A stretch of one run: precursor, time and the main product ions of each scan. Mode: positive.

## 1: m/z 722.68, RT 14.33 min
314.755 | 22 / 371.063 | 17 / 385.363 | 100 / 407.101 | 15 / 413.335 | 14 / 422.984 | 13 / 428.480 | 13 / 447.524 | 17 / 515.912 | 17 / 574.305 | 14 / 599.473 | 14 / 641.261 | 14 / 645.880 | 20 / 663.211 | 22 / 664.137 | 17 / 687.821 | 15 / 688.645 | 14 / 689.605 | 30 / 704.504 | 30 / 709.368 | 21

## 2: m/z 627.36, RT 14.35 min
309.113 | 47 / 385.150 | 43 / 394.056 | 83 / 415.485 | 56 / 420.255 | 47 / 435.812 | 54 / 452.123 | 37 / 492.764 | 53 / 494.760 | 47 / 540.127 | 39 / 568.997 | 100 / 609.708 | 49 / 612.374 | 71

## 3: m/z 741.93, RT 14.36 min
265.210 | 32 / 279.338 | 15 / 323.920 | 17 / 377.798 | 29 / 385.148 | 15 / 410.990 | 32 / 559.536 | 25 / 599.607 | 17 / 629.799 | 36 / 651.623 | 17 / 653.856 | 21 / 664.957 | 21 / 675.375 | 18 / 680.671 | 16 / 681.544 | 70 / 682.454 | 100 / 683.431 | 87 / 684.403 | 15 / 697.482 | 45 / 698.564 | 22 / 720.778 | 21 / 723.666 | 26

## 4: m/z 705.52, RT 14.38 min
356.346 | 59 / 377.838 | 58 / 407.009 | 50 / 414.934 | 44 / 438.392 | 46 / 452.382 | 41 / 521.425 | 48 / 587.154 | 59 / 607.855 | 46 / 627.924 | 57 / 628.891 | 63 / 645.476 | 100 / 646.387 | 48 / 647.441 | 60 / 672.671 | 47 / 673.671 | 48 / 674.658 | 52 / 680.164 | 45 / 683.902 | 70 / 693.680 | 42

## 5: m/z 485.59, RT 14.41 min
281.202 | 8 / 317.231 | 9 / 330.405 | 9 / 338.066 | 11 / 339.075 | 19 / 341.716 | 9 / 345.219 | 15 / 354.117 | 23 / 357.098 | 13 / 360.346 | 100 / 361.144 | 16 / 364.184 | 12 / 365.074 | 12 / 365.876 | 19 / 372.321 | 9 / 373.154 | 37 / 374.098 | 9 / 407.482 | 9 / 408.932 | 26 / 423.461 | 9 / 424.282 | 15 / 425.416 | 38 / 426.387 | 19 / 427.121 | 19 / 438.302 | 16 / 440.123 | 20 / 441.110 | 37 / 442.248 | 16 / 443.312 | 38 / 449.236 | 11 / 452.299 | 13 / 453.538 | 10 / 466.310 | 26 / 467.282 | 36 / 468.464 | 22 / 475.906 | 9

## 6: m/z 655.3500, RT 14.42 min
356.941 | 37 / 369.737 | 44 / 374.439 | 53 / 395.267 | 54 / 411.290 | 35 / 427.675 | 44 / 456.336 | 32 / 483.567 | 59 / 522.884 | 54 / 533.882 | 38 / 536.272 | 37 / 543.196 | 44 / 567.459 | 43 / 577.738 | 32 / 613.544 | 100 / 616.667 | 37 / 618.482 | 74 / 623.416 | 60 / 637.039 | 39 / 638.026 | 37

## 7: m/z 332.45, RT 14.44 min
148.148 | 11 / 186.023 | 53 / 191.129 | 16 / 192.081 | 5 / 200.211 | 5 / 202.064 | 14 / 206.122 | 12 / 208.096 | 15 / 214.225 | 14 / 218.982 | 4 / 220.111 | 5 / 240.276 | 100 / 241.138 | 15 / 242.026 | 4 / 243.117 | 5 / 271.779 | 13 / 275.246 | 5 / 287.130 | 16 / 288.086 | 7 / 289.123 | 5 / 301.215 | 6 / 315.294 | 10

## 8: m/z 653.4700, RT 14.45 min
315.386 | 67 / 329.695 | 51 / 374.359 | 43 / 406.855 | 83 / 420.952 | 46 / 432.875 | 84 / 438.355 | 61 / 445.851 | 58 / 515.942 | 54 / 535.708 | 41 / 553.108 | 62 / 556.970 | 52 / 578.052 | 40 / 610.107 | 41 / 620.504 | 67 / 621.314 | 47 / 627.409 | 52 / 629.608 | 66 / 635.396 | 100

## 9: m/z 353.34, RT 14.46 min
194.006 | 6 / 195.014 | 4 / 206.111 | 24 / 207.175 | 23 / 210.217 | 7 / 212.129 | 5 / 223.064 | 12 / 226.236 | 7 / 264.124 | 5 / 275.127 | 4 / 277.139 | 6 / 281.251 | 11 / 292.211 | 16 / 293.155 | 17 / 294.220 | 12 / 295.189 | 15 / 309.064 | 11 / 317.366 | 8 / 320.243 | 6 / 321.176 | 6 / 322.328 | 9 / 323.351 | 7 / 324.234 | 13 / 334.404 | 26 / 335.309 | 100 / 336.264 | 27

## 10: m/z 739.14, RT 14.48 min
342.300 | 35 / 362.147 | 33 / 394.794 | 29 / 401.226 | 48 / 412.236 | 45 / 457.543 | 40 / 518.156 | 59 / 528.226 | 34 / 569.108 | 36 / 570.305 | 53 / 590.814 | 49 / 598.439 | 40 / 607.895 | 35 / 678.635 | 33 / 679.447 | 83 / 680.322 | 42 / 681.984 | 45 / 686.451 | 32 / 695.170 | 100 / 696.411 | 32 / 701.857 | 44 / 719.033 | 57 / 730.411 | 59 / 737.610 | 75

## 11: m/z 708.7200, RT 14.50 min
369.080 | 48 / 371.383 | 76 / 375.882 | 66 / 395.138 | 52 / 431.993 | 60 / 450.805 | 65 / 502.967 | 65 / 536.437 | 88 / 561.530 | 70 / 631.770 | 100 / 648.527 | 50 / 649.357 | 75 / 663.359 | 51 / 672.980 | 73 / 675.463 | 86 / 676.787 | 78 / 677.597 | 62 / 680.713 | 66 / 689.319 | 50 / 690.874 | 65 / 691.622 | 50 / 697.085 | 58 / 698.081 | 55 / 700.548 | 92

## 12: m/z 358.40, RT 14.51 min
135.004 | 12 / 164.043 | 10 / 184.202 | 9 / 186.094 | 23 / 188.204 | 11 / 188.937 | 8 / 191.212 | 24 / 202.160 | 19 / 204.160 | 10 / 209.964 | 15 / 229.151 | 89 / 230.198 | 19 / 246.118 | 100 / 257.190 | 12 / 258.025 | 11 / 269.196 | 11 / 271.762 | 11 / 276.154 | 10 / 278.895 | 12 / 279.926 | 17 / 280.766 | 11 / 286.283 | 9 / 296.354 | 23 / 297.178 | 22 / 298.178 | 23 / 299.215 | 24 / 313.117 | 25 / 314.004 | 17 / 320.168 | 9 / 326.394 | 28 / 328.276 | 12 / 335.795 | 10 / 339.262 | 43 / 340.348 | 77 / 342.091 | 9 / 354.245 | 13

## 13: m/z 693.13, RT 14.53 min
351.688 | 87 / 402.144 | 49 / 412.736 | 55 / 432.479 | 44 / 468.026 | 48 / 493.093 | 40 / 525.411 | 57 / 551.706 | 51 / 572.743 | 41 / 601.423 | 43 / 617.266 | 81 / 632.829 | 100 / 633.648 | 50 / 647.725 | 55 / 650.766 | 50 / 656.453 | 40 / 659.443 | 43 / 661.179 | 69 / 674.604 | 56 / 676.997 | 63

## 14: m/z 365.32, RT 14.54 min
185.221 | 26 / 193.007 | 5 / 194.205 | 28 / 202.131 | 12 / 203.074 | 47 / 204.075 | 8 / 217.147 | 6 / 218.149 | 9 / 219.135 | 7 / 240.264 | 7 / 243.269 | 10 / 246.126 | 9 / 247.060 | 17 / 248.082 | 16 / 249.276 | 7 / 262.194 | 100 / 263.256 | 7 / 266.148 | 7 / 291.699 | 9 / 294.323 | 5 / 302.149 | 9 / 303.989 | 23 / 305.153 | 20 / 306.296 | 13 / 307.354 | 99 / 321.251 | 11 / 323.128 | 7 / 332.377 | 9 / 333.361 | 14 / 334.336 | 16 / 335.408 | 8 / 336.247 | 7 / 346.316 | 26 / 347.255 | 45 / 348.303 | 21 / 349.263 | 5

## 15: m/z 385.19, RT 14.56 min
180.055 | 12 / 193.139 | 11 / 207.264 | 13 / 214.011 | 12 / 217.145 | 13 / 222.109 | 26 / 253.241 | 25 / 255.095 | 20 / 272.019 | 20 / 273.213 | 28 / 275.271 | 9 / 283.341 | 24 / 286.255 | 15 / 287.157 | 100 / 288.112 | 24 / 295.094 | 17 / 296.339 | 17 / 302.105 | 12 / 306.370 | 39 / 308.179 | 20 / 308.999 | 14 / 322.301 | 12 / 324.357 | 65 / 325.258 | 32 / 326.149 | 47 / 339.199 | 50 / 340.056 | 14 / 341.062 | 11 / 342.315 | 9 / 349.271 | 17 / 350.209 | 11 / 353.264 | 12 / 354.396 | 24 / 366.351 | 100 / 367.281 | 60 / 368.186 | 29

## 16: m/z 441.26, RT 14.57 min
171.082 | 7 / 207.201 | 8 / 231.227 | 6 / 252.266 | 13 / 266.248 | 11 / 280.336 | 6 / 293.016 | 6 / 294.179 | 7 / 295.077 | 7 / 311.053 | 6 / 312.089 | 7 / 315.163 | 100 / 316.252 | 14 / 324.240 | 8 / 325.212 | 10 / 327.907 | 16 / 329.045 | 7 / 338.182 | 6 / 362.345 | 10 / 364.080 | 13 / 366.116 | 9 / 367.169 | 6 / 378.283 | 7 / 381.191 | 24 / 382.312 | 58 / 382.952 | 15 / 393.373 | 7 / 395.411 | 8 / 397.302 | 14 / 406.224 | 10 / 408.289 | 34 / 409.182 | 24 / 410.309 | 15 / 422.363 | 38 / 423.278 | 29 / 424.245 | 16

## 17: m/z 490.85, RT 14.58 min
192.134 | 13 / 210.174 | 27 / 211.177 | 12 / 249.185 | 13 / 343.974 | 48 / 345.359 | 12 / 347.300 | 15 / 353.423 | 11 / 362.068 | 14 / 363.020 | 16 / 365.294 | 12 / 367.877 | 18 / 377.248 | 25 / 378.114 | 38 / 378.998 | 31 / 388.386 | 16 / 392.277 | 15 / 393.209 | 38 / 414.302 | 71 / 415.262 | 30 / 430.397 | 30 / 431.367 | 76 / 433.397 | 63 / 445.158 | 52 / 446.169 | 45 / 447.169 | 40 / 453.153 | 26 / 454.777 | 15 / 457.499 | 42 / 458.406 | 36 / 459.311 | 100 / 460.441 | 18 / 465.661 | 12 / 471.506 | 42 / 472.678 | 45 / 473.329 | 78

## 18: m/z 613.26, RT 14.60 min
355.656 | 36 / 374.217 | 36 / 381.726 | 47 / 415.298 | 38 / 421.908 | 46 / 442.862 | 32 / 449.449 | 34 / 458.865 | 63 / 460.129 | 55 / 482.430 | 38 / 483.188 | 38 / 538.774 | 32 / 551.543 | 32 / 553.350 | 40 / 568.413 | 84 / 581.215 | 33 / 594.656 | 33 / 595.507 | 100

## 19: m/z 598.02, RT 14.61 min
306.340 | 24 / 321.990 | 25 / 343.652 | 28 / 366.678 | 29 / 403.848 | 42 / 409.440 | 24 / 422.519 | 43 / 435.267 | 100 / 436.143 | 30 / 453.250 | 43 / 484.585 | 30 / 485.944 | 37 / 487.313 | 25 / 509.405 | 32 / 527.687 | 27 / 537.206 | 29 / 539.432 | 30 / 551.210 | 27 / 552.314 | 80 / 578.698 | 32 / 579.450 | 27 / 580.264 | 49 / 587.732 | 35

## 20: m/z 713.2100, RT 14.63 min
309.063 | 60 / 347.707 | 42 / 361.924 | 43 / 376.351 | 100 / 414.493 | 46 / 457.234 | 41 / 528.426 | 42 / 570.640 | 55 / 571.410 | 50 / 599.289 | 42 / 601.133 | 89 / 642.999 | 41 / 651.580 | 52 / 653.235 | 93 / 654.198 | 66 / 655.389 | 56 / 666.372 | 42 / 669.370 | 83 / 671.238 | 50 / 679.341 | 58 / 683.666 | 45 / 684.475 | 43 / 693.622 | 43 / 694.593 | 52

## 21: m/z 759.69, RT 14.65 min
281.181 | 5 / 360.156 | 6 / 373.303 | 5 / 374.385 | 7 / 392.992 | 7 / 406.375 | 17 / 503.387 | 6 / 504.361 | 6 / 574.718 | 6 / 575.710 | 10 / 590.352 | 7 / 601.564 | 6 / 616.744 | 6 / 617.712 | 6 / 618.651 | 8 / 628.475 | 6 / 683.053 | 8 / 698.195 | 12 / 699.418 | 100 / 700.342 | 21 / 702.971 | 9 / 714.380 | 12 / 715.356 | 5 / 717.425 | 7 / 723.948 | 6 / 727.732 | 10 / 728.604 | 9 / 741.601 | 9 / 742.828 | 14

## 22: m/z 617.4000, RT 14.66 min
349.677 | 57 / 360.871 | 45 / 374.218 | 24 / 380.163 | 25 / 388.359 | 25 / 390.397 | 24 / 402.301 | 27 / 428.047 | 34 / 462.262 | 28 / 484.333 | 24 / 485.299 | 24 / 504.300 | 47 / 547.764 | 30 / 557.327 | 67 / 558.478 | 79 / 559.512 | 46 / 569.737 | 36 / 572.220 | 28 / 598.452 | 37 / 599.359 | 100 / 600.096 | 25 / 608.074 | 32

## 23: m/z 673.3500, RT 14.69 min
282.312 | 14 / 308.368 | 13 / 335.182 | 17 / 360.709 | 10 / 381.776 | 11 / 383.012 | 29 / 489.517 | 13 / 526.760 | 10 / 544.080 | 17 / 560.081 | 18 / 574.452 | 17 / 583.540 | 13 / 585.298 | 10 / 595.832 | 12 / 613.318 | 100 / 614.106 | 34 / 615.224 | 19 / 656.783 | 18 / 666.280 | 10

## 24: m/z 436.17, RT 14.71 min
191.232 | 24 / 207.209 | 19 / 208.077 | 30 / 238.091 | 18 / 241.104 | 18 / 250.311 | 68 / 277.755 | 24 / 288.939 | 45 / 294.313 | 24 / 307.198 | 22 / 310.362 | 38 / 311.172 | 68 / 317.343 | 28 / 320.094 | 21 / 321.252 | 99 / 323.152 | 39 / 323.809 | 39 / 338.071 | 47 / 357.864 | 38 / 360.118 | 79 / 361.229 | 48 / 375.658 | 30 / 377.442 | 100 / 378.426 | 18 / 388.436 | 19 / 390.382 | 18 / 391.355 | 20 / 392.051 | 33 / 399.097 | 26 / 401.238 | 28 / 403.032 | 43 / 405.490 | 70 / 406.665 | 48 / 417.489 | 34 / 418.399 | 38 / 419.275 | 66

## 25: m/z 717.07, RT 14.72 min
285.247 | 15 / 377.315 | 15 / 390.139 | 30 / 414.478 | 20 / 435.175 | 19 / 436.309 | 14 / 478.429 | 13 / 479.357 | 22 / 513.007 | 15 / 534.418 | 16 / 574.228 | 18 / 575.704 | 31 / 591.378 | 22 / 598.830 | 18 / 617.660 | 20 / 625.426 | 14 / 646.907 | 14 / 656.272 | 35 / 657.354 | 100 / 658.172 | 76 / 673.609 | 14 / 677.528 | 19 / 680.839 | 15 / 683.443 | 30 / 684.451 | 14 / 697.542 | 14 / 698.545 | 22 / 701.822 | 17

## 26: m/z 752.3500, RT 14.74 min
303.930 | 9 / 361.368 | 8 / 362.965 | 6 / 364.273 | 10 / 382.978 | 4 / 392.442 | 9 / 413.324 | 62 / 414.307 | 56 / 441.412 | 5 / 452.651 | 5 / 486.523 | 4 / 555.473 | 5 / 568.618 | 9 / 569.420 | 19 / 581.033 | 5 / 582.241 | 7 / 589.412 | 4 / 611.351 | 6 / 650.686 | 4 / 668.864 | 6 / 675.894 | 10 / 692.364 | 29 / 693.487 | 100 / 707.568 | 7 / 719.436 | 9 / 730.756 | 5 / 734.225 | 12

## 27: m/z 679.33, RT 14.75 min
254.234 | 11 / 279.966 | 13 / 281.861 | 14 / 303.751 | 15 / 322.387 | 20 / 329.301 | 13 / 335.267 | 15 / 337.052 | 14 / 338.413 | 56 / 339.365 | 94 / 340.358 | 100 / 341.352 | 29 / 355.992 | 12 / 406.395 | 26 / 415.678 | 23 / 489.662 | 15 / 492.073 | 12 / 511.376 | 13 / 550.124 | 26 / 553.099 | 14 / 570.490 | 12 / 605.430 | 15 / 612.975 | 14 / 617.352 | 14 / 619.391 | 23 / 634.032 | 16 / 645.580 | 11 / 648.224 | 20 / 649.573 | 13 / 661.210 | 32 / 677.536 | 17

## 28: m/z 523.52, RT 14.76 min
184.130 | 44 / 285.047 | 7 / 306.023 | 8 / 352.116 | 10 / 371.435 | 13 / 375.241 | 7 / 376.366 | 11 / 377.299 | 13 / 381.722 | 13 / 383.287 | 12 / 392.098 | 10 / 393.179 | 14 / 396.242 | 7 / 405.113 | 10 / 411.184 | 10 / 445.425 | 8 / 447.121 | 14 / 460.981 | 7 / 462.072 | 10 / 463.214 | 27 / 465.146 | 11 / 466.142 | 8 / 476.783 | 12 / 477.560 | 7 / 479.222 | 9 / 480.471 | 11 / 481.282 | 100 / 489.283 | 7 / 490.399 | 18 / 492.383 | 30 / 495.898 | 7 / 504.356 | 37 / 505.338 | 24 / 506.577 | 33 / 513.895 | 11 / 516.211 | 8

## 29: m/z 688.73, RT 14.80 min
231.201 | 11 / 350.391 | 15 / 356.734 | 24 / 360.398 | 15 / 445.391 | 11 / 483.068 | 10 / 518.408 | 26 / 525.423 | 11 / 527.315 | 13 / 537.910 | 40 / 559.751 | 12 / 575.521 | 9 / 578.262 | 12 / 599.784 | 10 / 615.653 | 11 / 628.686 | 40 / 629.428 | 100 / 630.370 | 17 / 644.177 | 10 / 649.446 | 22 / 670.082 | 12 / 670.709 | 33 / 671.622 | 25

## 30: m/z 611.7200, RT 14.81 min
282.924 | 32 / 301.315 | 34 / 316.937 | 47 / 355.026 | 100 / 356.274 | 28 / 359.383 | 85 / 403.186 | 35 / 417.969 | 31 / 464.320 | 85 / 482.243 | 36 / 498.714 | 54 / 521.168 | 32 / 535.377 | 32 / 551.187 | 53 / 565.234 | 52 / 567.328 | 43 / 571.995 | 57 / 575.255 | 52 / 579.545 | 34 / 585.452 | 36 / 592.259 | 52 / 594.265 | 36 / 595.461 | 57 / 600.469 | 86

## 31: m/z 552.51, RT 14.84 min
313.333 | 5 / 328.178 | 4 / 377.953 | 4 / 387.241 | 5 / 406.474 | 4 / 411.331 | 19 / 463.398 | 11 / 506.284 | 9 / 507.398 | 6 / 509.193 | 100 / 510.332 | 27

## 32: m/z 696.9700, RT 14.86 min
286.797 | 54 / 305.254 | 34 / 310.854 | 42 / 321.761 | 47 / 335.212 | 60 / 354.922 | 47 / 357.343 | 55 / 359.391 | 52 / 362.401 | 41 / 386.916 | 32 / 425.458 | 46 / 549.419 | 49 / 550.494 | 35 / 563.767 | 100 / 567.125 | 42 / 573.410 | 64 / 586.369 | 41 / 619.845 | 48 / 635.386 | 45 / 636.509 | 43 / 637.365 | 33 / 651.295 | 78 / 656.605 | 70 / 657.699 | 56 / 659.889 | 41 / 660.858 | 76 / 663.835 | 43 / 670.910 | 61 / 678.843 | 57

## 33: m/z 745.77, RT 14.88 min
285.201 | 20 / 298.341 | 10 / 349.203 | 13 / 359.020 | 9 / 367.282 | 36 / 368.370 | 8 / 374.301 | 15 / 386.355 | 7 / 390.341 | 10 / 406.317 | 8 / 463.206 | 19 / 490.659 | 14 / 519.887 | 17 / 568.358 | 11 / 595.664 | 7 / 599.190 | 16 / 603.726 | 26 / 605.598 | 9 / 614.399 | 7 / 618.008 | 8 / 623.772 | 8 / 657.756 | 9 / 667.404 | 9 / 684.794 | 16 / 685.424 | 67 / 686.394 | 33 / 687.375 | 27 / 700.061 | 17 / 703.526 | 100 / 713.496 | 13 / 714.339 | 15 / 717.524 | 25 / 733.975 | 12

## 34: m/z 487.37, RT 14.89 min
181.154 | 19 / 191.023 | 18 / 247.138 | 26 / 298.986 | 16 / 300.022 | 31 / 314.257 | 29 / 325.924 | 15 / 337.776 | 51 / 344.193 | 27 / 346.145 | 57 / 360.781 | 22 / 370.149 | 50 / 372.952 | 14 / 374.238 | 100 / 375.215 | 80 / 383.265 | 15 / 385.961 | 21 / 389.228 | 15 / 397.249 | 18 / 409.365 | 15 / 410.360 | 16 / 411.135 | 59 / 412.054 | 19 / 413.359 | 50 / 416.421 | 17 / 427.271 | 48 / 429.229 | 20 / 431.353 | 25 / 441.051 | 20 / 443.272 | 57 / 444.243 | 35 / 445.495 | 14 / 451.213 | 19 / 457.388 | 16 / 469.450 | 92 / 470.279 | 25

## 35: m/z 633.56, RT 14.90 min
264.798 | 51 / 349.365 | 31 / 374.279 | 33 / 379.815 | 46 / 387.311 | 34 / 388.290 | 71 / 389.009 | 42 / 393.402 | 35 / 415.477 | 30 / 419.297 | 28 / 439.211 | 30 / 445.136 | 100 / 520.489 | 42 / 534.439 | 30 / 551.428 | 34 / 556.303 | 59 / 557.225 | 35 / 558.335 | 27 / 559.571 | 30 / 561.440 | 30 / 563.763 | 54 / 573.408 | 54 / 574.501 | 39 / 575.385 | 30 / 583.261 | 40 / 589.530 | 29 / 600.783 | 74 / 601.826 | 28 / 602.501 | 32 / 615.461 | 48 / 623.936 | 52

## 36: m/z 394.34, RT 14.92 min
151.109 | 9 / 172.077 | 8 / 207.050 | 8 / 221.212 | 7 / 222.238 | 9 / 235.161 | 11 / 236.276 | 7 / 237.238 | 11 / 248.248 | 12 / 250.308 | 14 / 251.177 | 25 / 262.152 | 29 / 263.252 | 41 / 264.145 | 7 / 265.063 | 17 / 276.284 | 7 / 277.260 | 16 / 280.776 | 8 / 282.343 | 20 / 290.360 | 47 / 311.677 | 8 / 325.166 | 15 / 326.301 | 8 / 333.234 | 13 / 335.351 | 46 / 346.668 | 9 / 348.424 | 7 / 349.279 | 11 / 350.096 | 6 / 357.125 | 8 / 361.278 | 21 / 362.303 | 9 / 363.242 | 32 / 375.234 | 100 / 376.367 | 29 / 377.304 | 7

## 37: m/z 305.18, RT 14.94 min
212.260 | 100 / 260.208 | 6 / 287.150 | 6

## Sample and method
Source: Mus musculus
Instrument: LTQ FT
Preparation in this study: Tissue sections analysed by nanospray desorption electrospray ionization (nanoDESI) on LTQ FT with data-dependent acquisition; various spray solvents (methanol, acetonitrile, acetone, ethyl acetate) and m/z ranges.
Extract: acetonitrile/ethyl acetate/methanol
Material: spinal cord tissue section
Time: embryonic day 12.5
Project: mouse embryo tissue section nanoDESI data dependent collection
